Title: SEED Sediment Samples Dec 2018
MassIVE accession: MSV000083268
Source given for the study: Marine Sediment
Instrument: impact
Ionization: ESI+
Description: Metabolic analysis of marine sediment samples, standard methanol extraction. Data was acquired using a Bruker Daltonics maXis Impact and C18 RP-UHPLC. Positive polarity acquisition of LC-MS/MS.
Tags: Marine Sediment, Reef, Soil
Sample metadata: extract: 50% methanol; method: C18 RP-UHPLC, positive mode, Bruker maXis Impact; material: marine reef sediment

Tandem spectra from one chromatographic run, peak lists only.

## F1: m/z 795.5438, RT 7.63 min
795.544 -> 100

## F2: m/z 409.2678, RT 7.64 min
409.268 -> 100, 409.760 -> 58

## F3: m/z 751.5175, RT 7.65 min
751.518 -> 100

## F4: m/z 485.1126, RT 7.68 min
485.113 -> 100

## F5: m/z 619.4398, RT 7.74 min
289.944 -> 1, 329.958 -> 1, 331.954 -> 2, 393.972 -> 3, 413.978 -> 2, 415.973 -> 2, 455.989 -> 3, 457.986 -> 1, 475.994 -> 3, 477.989 -> 6, 540.007 -> 14, 541.012 -> 1, 558.017 -> 4, 619.440 -> 100

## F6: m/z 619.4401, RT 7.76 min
289.946 -> 1, 331.957 -> 1, 351.958 -> 1, 393.972 -> 3, 395.965 -> 1, 413.978 -> 2, 415.971 -> 2, 455.990 -> 4, 475.994 -> 3, 477.990 -> 5, 540.006 -> 13, 541.004 -> 1, 558.016 -> 5, 619.440 -> 100

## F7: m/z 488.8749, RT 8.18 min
90.979 -> 94, 158.962 -> 100, 226.954 -> 81

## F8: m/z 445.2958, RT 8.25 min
128.952 -> 12, 445.294 -> 100

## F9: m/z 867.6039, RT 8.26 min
90.977 -> 3, 158.962 -> 5, 200.953 -> 6, 216.920 -> 2, 226.950 -> 8, 309.276 -> 2, 326.894 -> 2, 336.929 -> 2, 394.884 -> 2, 867.601 -> 100

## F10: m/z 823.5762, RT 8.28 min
200.951 -> 1, 216.924 -> 1, 218.921 -> 1, 226.949 -> 3, 227.956 -> 1, 344.873 -> 1, 352.913 -> 1, 420.885 -> 1, 823.575 -> 100

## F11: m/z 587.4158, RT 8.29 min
128.952 -> 5, 200.951 -> 11, 587.419 -> 100

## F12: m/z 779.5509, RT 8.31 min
368.883 -> 1, 779.550 -> 100

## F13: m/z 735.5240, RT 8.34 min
200.951 -> 1, 401.304 -> 1, 735.523 -> 100

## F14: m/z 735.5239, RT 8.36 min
200.952 -> 3, 216.921 -> 3, 218.923 -> 2, 226.949 -> 4, 735.525 -> 100

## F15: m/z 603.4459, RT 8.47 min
64.977 -> 2, 128.954 -> 2, 200.953 -> 9, 336.927 -> 2, 603.445 -> 100

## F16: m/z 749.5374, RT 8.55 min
158.967 -> 6, 159.968 -> 3, 200.953 -> 4, 216.920 -> 9, 226.950 -> 9, 232.910 -> 3, 410.872 -> 3, 412.846 -> 3, 749.542 -> 100

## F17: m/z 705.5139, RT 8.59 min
90.977 -> 11, 158.966 -> 14, 200.954 -> 14, 226.953 -> 29, 232.908 -> 6, 362.928 -> 6, 644.021 -> 10, 705.513 -> 100

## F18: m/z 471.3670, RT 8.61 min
64.979 -> 2, 80.947 -> 2, 90.975 -> 4, 200.953 -> 12, 471.368 -> 100

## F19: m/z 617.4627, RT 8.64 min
90.977 -> 7, 158.966 -> 11, 269.938 -> 8, 289.939 -> 8, 331.955 -> 18, 393.970 -> 16, 413.974 -> 8, 415.975 -> 11, 455.989 -> 19, 475.995 -> 16, 477.987 -> 34, 540.005 -> 100, 558.022 -> 28, 617.463 -> 87

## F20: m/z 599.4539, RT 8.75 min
158.962 -> 3, 190.924 -> 4, 200.951 -> 17, 312.332 -> 2, 336.928 -> 2, 596.599 -> 2, 599.450 -> 100

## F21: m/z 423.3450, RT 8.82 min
90.976 -> 14, 158.968 -> 5, 184.889 -> 21, 216.923 -> 8, 423.344 -> 100

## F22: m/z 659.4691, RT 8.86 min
158.963 -> 6, 184.889 -> 4, 200.954 -> 9, 226.953 -> 4, 252.879 -> 7, 320.865 -> 9, 659.472 -> 100

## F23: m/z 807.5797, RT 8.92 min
90.975 -> 3, 158.965 -> 9, 200.951 -> 10, 216.920 -> 3, 226.950 -> 7, 807.582 -> 100

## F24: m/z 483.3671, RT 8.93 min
90.977 -> 5, 184.890 -> 11, 228.230 -> 4, 283.267 -> 5, 481.262 -> 8, 483.366 -> 100

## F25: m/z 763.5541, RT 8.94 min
158.964 -> 3, 200.952 -> 2, 216.923 -> 6, 226.950 -> 14, 354.898 -> 1, 362.927 -> 1, 420.888 -> 2, 422.879 -> 1, 761.477 -> 1, 763.555 -> 100

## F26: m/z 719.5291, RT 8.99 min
158.963 -> 2, 200.954 -> 4, 226.949 -> 3, 310.931 -> 4, 320.869 -> 2, 378.825 -> 3, 378.919 -> 4, 719.530 -> 100

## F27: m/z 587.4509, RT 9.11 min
64.980 -> 6, 184.889 -> 12, 190.926 -> 7, 200.951 -> 8, 252.876 -> 6, 587.448 -> 100

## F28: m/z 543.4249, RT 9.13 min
64.978 -> 1, 184.886 -> 2, 200.952 -> 14, 226.875 -> 1, 226.951 -> 1, 252.875 -> 3, 256.261 -> 2, 257.268 -> 1, 283.262 -> 1, 311.296 -> 2, 312.304 -> 1, 320.867 -> 1, 540.538 -> 2, 543.423 -> 100

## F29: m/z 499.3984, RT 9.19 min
90.976 -> 14, 158.964 -> 31, 184.891 -> 10, 226.952 -> 17, 252.877 -> 5, 253.877 -> 3, 499.398 -> 100

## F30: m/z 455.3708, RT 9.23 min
90.977 -> 4, 140.067 -> 2, 184.889 -> 16, 252.878 -> 3, 455.370 -> 100

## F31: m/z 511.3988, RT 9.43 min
184.892 -> 9, 256.263 -> 28, 283.261 -> 17, 284.267 -> 6, 311.293 -> 5, 511.399 -> 100

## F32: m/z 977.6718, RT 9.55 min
90.976 -> 7, 158.961 -> 11, 200.954 -> 8, 226.953 -> 54, 294.937 -> 9, 362.929 -> 15, 368.888 -> 7, 430.916 -> 24, 436.878 -> 7, 498.899 -> 9, 504.864 -> 10, 514.888 -> 9, 572.855 -> 7, 977.679 -> 100

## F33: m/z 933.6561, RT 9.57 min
158.965 -> 4, 200.953 -> 3, 216.923 -> 2, 226.952 -> 11, 320.867 -> 2, 336.930 -> 4, 362.923 -> 2, 388.850 -> 4, 422.881 -> 1, 430.915 -> 2, 456.844 -> 4, 524.836 -> 2, 592.814 -> 2, 933.649 -> 100

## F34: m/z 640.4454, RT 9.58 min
158.963 -> 6, 200.954 -> 17, 226.950 -> 11, 252.874 -> 5, 283.266 -> 16, 284.268 -> 8, 310.841 -> 4, 311.295 -> 15, 638.610 -> 5, 640.446 -> 100

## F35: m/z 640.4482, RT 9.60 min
158.964 -> 11, 200.952 -> 38, 226.951 -> 12, 283.263 -> 25, 311.296 -> 13, 312.295 -> 6, 637.147 -> 5, 638.620 -> 13, 640.448 -> 100

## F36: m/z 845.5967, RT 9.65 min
90.978 -> 1, 158.964 -> 1, 200.952 -> 2, 216.926 -> 1, 226.950 -> 2, 310.931 -> 1, 336.928 -> 1, 368.891 -> 1, 378.915 -> 1, 436.876 -> 1, 504.860 -> 1, 843.572 -> 1, 845.596 -> 100

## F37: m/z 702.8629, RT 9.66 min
90.979 -> 7, 158.964 -> 27, 200.953 -> 8, 216.923 -> 5, 226.952 -> 100, 294.863 -> 8, 294.942 -> 6, 362.926 -> 12, 430.916 -> 8

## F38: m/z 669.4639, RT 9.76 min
128.953 -> 5, 158.964 -> 25, 190.926 -> 10, 192.916 -> 4, 200.953 -> 47, 216.924 -> 10, 226.952 -> 50, 268.943 -> 5, 311.295 -> 11, 312.298 -> 4, 326.897 -> 9, 336.925 -> 12, 667.393 -> 12, 669.464 -> 100

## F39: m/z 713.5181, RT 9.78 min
158.963 -> 1, 174.954 -> 1, 200.949 -> 1, 216.924 -> 1, 226.954 -> 1, 713.518 -> 100

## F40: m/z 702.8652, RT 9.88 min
90.977 -> 5, 158.964 -> 22, 200.954 -> 9, 226.952 -> 100, 294.864 -> 5, 294.942 -> 5, 362.927 -> 14, 430.913 -> 8, 699.490 -> 6

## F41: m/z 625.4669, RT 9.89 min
158.965 -> 4, 216.923 -> 6, 226.951 -> 10, 393.973 -> 5, 477.985 -> 5, 540.008 -> 13, 622.029 -> 100, 623.034 -> 22, 625.467 -> 86

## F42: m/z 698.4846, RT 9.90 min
90.976 -> 4, 158.964 -> 40, 200.952 -> 17, 216.923 -> 5, 218.923 -> 4, 226.952 -> 100, 227.958 -> 4, 232.910 -> 5, 294.944 -> 6, 326.905 -> 5, 362.928 -> 14, 698.486 -> 46

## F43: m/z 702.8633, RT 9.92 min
90.978 -> 11, 158.963 -> 36, 200.952 -> 14, 216.923 -> 4, 226.952 -> 100, 294.865 -> 5, 294.936 -> 6, 362.858 -> 5, 362.926 -> 13, 430.918 -> 5, 698.987 -> 4, 699.488 -> 7, 699.988 -> 5

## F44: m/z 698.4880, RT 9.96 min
90.977 -> 7, 158.964 -> 33, 200.949 -> 16, 216.924 -> 5, 218.920 -> 7, 226.952 -> 100, 294.863 -> 5, 354.898 -> 4, 362.928 -> 14, 430.913 -> 5, 698.491 -> 50

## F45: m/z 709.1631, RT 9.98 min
90.974 -> 7, 158.964 -> 13, 200.953 -> 79, 206.892 -> 5, 216.921 -> 10, 226.950 -> 21, 232.908 -> 5, 242.940 -> 5, 310.929 -> 10, 336.927 -> 12, 368.890 -> 10, 707.177 -> 13, 707.464 -> 9, 709.164 -> 100

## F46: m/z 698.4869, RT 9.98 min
82.945 -> 4, 90.976 -> 8, 158.964 -> 27, 200.953 -> 9, 216.923 -> 6, 218.921 -> 6, 226.952 -> 100, 227.956 -> 6, 294.939 -> 6, 336.933 -> 4, 362.929 -> 13, 430.848 -> 5, 430.917 -> 9, 698.492 -> 27

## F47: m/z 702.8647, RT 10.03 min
90.977 -> 8, 158.964 -> 24, 200.953 -> 7, 216.924 -> 7, 226.952 -> 100, 227.954 -> 5, 294.940 -> 8, 362.927 -> 11, 430.908 -> 5

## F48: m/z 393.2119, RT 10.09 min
90.979 -> 6, 158.964 -> 11, 391.197 -> 6, 393.209 -> 100

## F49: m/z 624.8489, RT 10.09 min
158.964 -> 4, 216.924 -> 5, 226.951 -> 8, 540.007 -> 11, 622.029 -> 100, 623.032 -> 15

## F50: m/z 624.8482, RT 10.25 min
158.964 -> 5, 216.922 -> 9, 226.952 -> 14, 477.988 -> 4, 540.010 -> 10, 622.029 -> 100, 623.032 -> 16

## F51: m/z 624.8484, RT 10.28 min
158.964 -> 6, 216.924 -> 7, 226.952 -> 15, 477.991 -> 4, 540.008 -> 12, 622.030 -> 100, 623.032 -> 16

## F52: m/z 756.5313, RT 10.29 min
90.977 -> 11, 158.965 -> 22, 200.950 -> 13, 216.925 -> 47, 218.919 -> 15, 226.951 -> 100, 294.940 -> 5, 352.813 -> 5, 352.901 -> 20, 362.924 -> 9, 420.887 -> 12, 430.910 -> 5, 488.879 -> 5, 756.529 -> 48

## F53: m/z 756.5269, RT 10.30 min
90.978 -> 8, 158.964 -> 21, 200.953 -> 12, 216.923 -> 52, 218.922 -> 5, 226.952 -> 100, 352.900 -> 19, 362.925 -> 12, 420.886 -> 9, 756.528 -> 51

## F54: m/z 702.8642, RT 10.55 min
90.977 -> 7, 158.964 -> 30, 200.952 -> 7, 226.952 -> 100, 294.940 -> 6, 362.924 -> 18, 430.912 -> 7, 569.384 -> 14

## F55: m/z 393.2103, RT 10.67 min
90.976 -> 11, 158.964 -> 6, 391.197 -> 3, 393.211 -> 100

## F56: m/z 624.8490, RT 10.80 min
90.978 -> 5, 158.964 -> 15, 216.923 -> 12, 218.919 -> 5, 226.951 -> 24, 477.988 -> 5, 540.005 -> 10, 622.029 -> 100, 623.033 -> 13

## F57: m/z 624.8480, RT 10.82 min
90.978 -> 5, 158.965 -> 10, 216.923 -> 17, 226.952 -> 25, 540.005 -> 12, 622.029 -> 100, 623.033 -> 15

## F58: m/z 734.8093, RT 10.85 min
90.977 -> 8, 158.964 -> 37, 200.952 -> 40, 216.925 -> 19, 218.922 -> 6, 226.952 -> 100, 326.898 -> 8, 336.931 -> 4, 362.925 -> 18, 394.881 -> 5, 430.915 -> 14

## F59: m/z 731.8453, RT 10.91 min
90.978 -> 14, 158.964 -> 72, 200.953 -> 28, 216.923 -> 28, 218.921 -> 12, 226.952 -> 100, 227.953 -> 7, 294.938 -> 12, 326.895 -> 7, 336.931 -> 10, 362.927 -> 14, 430.914 -> 11, 705.821 -> 7, 729.397 -> 9

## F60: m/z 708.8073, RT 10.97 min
200.951 -> 43, 216.922 -> 15, 226.953 -> 40, 336.927 -> 21, 439.207 -> 26, 495.266 -> 98, 496.269 -> 29, 551.329 -> 100, 552.334 -> 35, 607.391 -> 66, 608.393 -> 51, 663.453 -> 72, 664.456 -> 31, 706.484 -> 17
